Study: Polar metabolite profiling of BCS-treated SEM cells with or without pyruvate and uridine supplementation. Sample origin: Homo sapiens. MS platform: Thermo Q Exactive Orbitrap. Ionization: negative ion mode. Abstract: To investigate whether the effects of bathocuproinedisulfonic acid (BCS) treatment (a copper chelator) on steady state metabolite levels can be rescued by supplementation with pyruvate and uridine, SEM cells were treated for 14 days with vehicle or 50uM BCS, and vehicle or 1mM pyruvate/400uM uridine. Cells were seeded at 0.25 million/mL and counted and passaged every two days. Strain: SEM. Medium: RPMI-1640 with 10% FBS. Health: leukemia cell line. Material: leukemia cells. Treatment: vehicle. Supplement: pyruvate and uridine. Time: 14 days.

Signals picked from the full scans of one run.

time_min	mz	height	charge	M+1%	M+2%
8.03	378.049	4.1e5	1	18	-
8.03	185.987	1.2e5	-	-	-
8.03	397.008	9.2e4	-	-	-
8.03	344.977	6.7e4	-	-	-
8.03	459.025	6.7e4	-	-	-
8.03	126.020	6.5e4	-	-	-
8.05	364.040	4.5e5	-	-	-
8.05	287.052	1.2e5	-	-	-
8.05	395.064	8.1e4	-	-	-
8.06	87.009	1.0e6	-	-	-
8.06	160.991	7.8e5	-	-	-
8.06	353.009	7.2e5	-	-	-
8.06	327.047	1.8e5	-	-	-
8.06	130.981	9.3e4	-	-	-
8.06	381.983	6.1e4	-	-	-
8.06	243.009	6.0e4	-	-	-
8.08	197.808	6.3e5	-	-	-
8.08	199.805	2.7e5	-	-	-
8.08	305.024	2.4e5	1	13	-
8.08	262.018	1.4e5	-	-	-
8.08	258.023	1.2e5	-	-	-
8.08	163.015	1.1e5	-	-	-
8.10	349.014	3.9e5	1	20	-
8.11	71.014	4.7e5	-	-	-
8.11	163.016	3.0e5	-	-	-
8.11	220.983	2.1e5	-	-	-
8.11	354.012	1.1e5	-	-	-
8.11	200.020	1.1e5	-	-	-
8.11	449.072	6.8e4	-	-	-
8.11	266.002	6.4e4	-	-	-
8.13	257.041	2.0e5	-	-	-
8.13	266.998	1.6e5	-	-	-
8.13	369.013	6.6e5	1	9	-
8.13	365.054	6.3e5	1	11	-
8.13	291.053	4.6e5	-	-	-
8.13	195.051	4.2e5	-	-	-
8.13	167.021	4.0e5	-	-	-
8.13	195.811	3.7e5	-	-	-
8.13	367.069	2.6e5	1	12	-
8.13	377.034	2.4e5	-	-	-
8.13	446.990	2.2e5	1	21	-
8.13	315.033	1.8e5	-	-	-
8.13	173.082	1.6e5	-	-	-
8.13	345.027	1.6e5	-	-	-
8.13	189.021	1.6e5	-	-	-
8.13	290.056	1.3e5	-	-	-
8.13	366.073	1.0e5	-	-	-
8.13	331.053	1.0e5	-	-	-
8.13	359.048	9.8e4	-	-	-
8.13	321.064	9.3e4	-	-	-
8.13	340.991	7.9e4	-	-	-
8.13	378.013	7.0e4	-	-	-
8.16	364.991	1.3e6	-	-	-
8.16	87.009	1.2e6	-	-	-
8.16	112.988	7.9e5	-	-	-
8.16	380.065	7.5e5	-	-	-
8.16	362.993	3.9e5	1	5	-
8.16	275.013	3.4e5	-	-	-
8.16	260.992	1.9e5	-	-	-
8.16	276.987	1.6e5	-	-	-
8.16	201.052	1.5e5	-	-	-
8.16	350.976	1.4e5	-	-	-
8.16	421.074	1.2e5	1	32	-
8.16	229.987	1.2e5	-	-	-
8.16	416.947	1.1e5	-	-	-
8.16	586.993	1.1e5	-	-	-
8.16	366.988	1.0e5	-	-	-
8.16	274.000	1.0e5	-	-	-
8.16	535.052	9.8e4	-	-	-
8.16	132.868	9.5e4	-	-	-
8.16	85.010	8.1e4	-	-	-
8.16	201.802	7.6e4	-	-	-
8.16	85.009	6.2e4	-	-	-
8.18	349.039	6.1e5	-	-	-
8.18	211.001	4.6e5	-	-	-
8.18	373.062	3.6e5	-	-	-
8.18	353.036	2.8e5	-	-	-
8.18	394.008	1.1e5	-	-	-
8.18	418.995	1.0e5	-	-	-
8.18	166.015	9.5e4	-	-	-
8.18	293.069	9.4e4	-	-	-
8.18	562.066	8.6e4	-	-	-
8.18	382.965	7.7e4	-	-	-
8.20	336.062	1.3e6	-	-	-
8.20	341.018	3.2e5	1	11	-
8.20	329.073	2.7e5	-	-	-
8.20	376.050	1.6e5	-	-	-
8.21	213.982	6.8e5	-	-	-
8.21	339.074	6.3e5	1	16	-
8.21	380.986	4.3e5	-	-	-
8.21	263.058	3.9e5	1	13	-
8.21	135.024	3.7e5	-	-	-
8.21	321.045	2.1e5	-	-	-
8.21	338.078	1.7e5	-	-	-
8.21	135.022	1.7e5	-	-	-
8.21	101.004	1.4e5	-	-	-
8.21	351.055	8.1e4	-	-	-
8.21	284.041	6.4e4	-	-	-
8.23	308.067	1.4e6	-	-	-
8.23	155.000	3.6e5	-	-	-
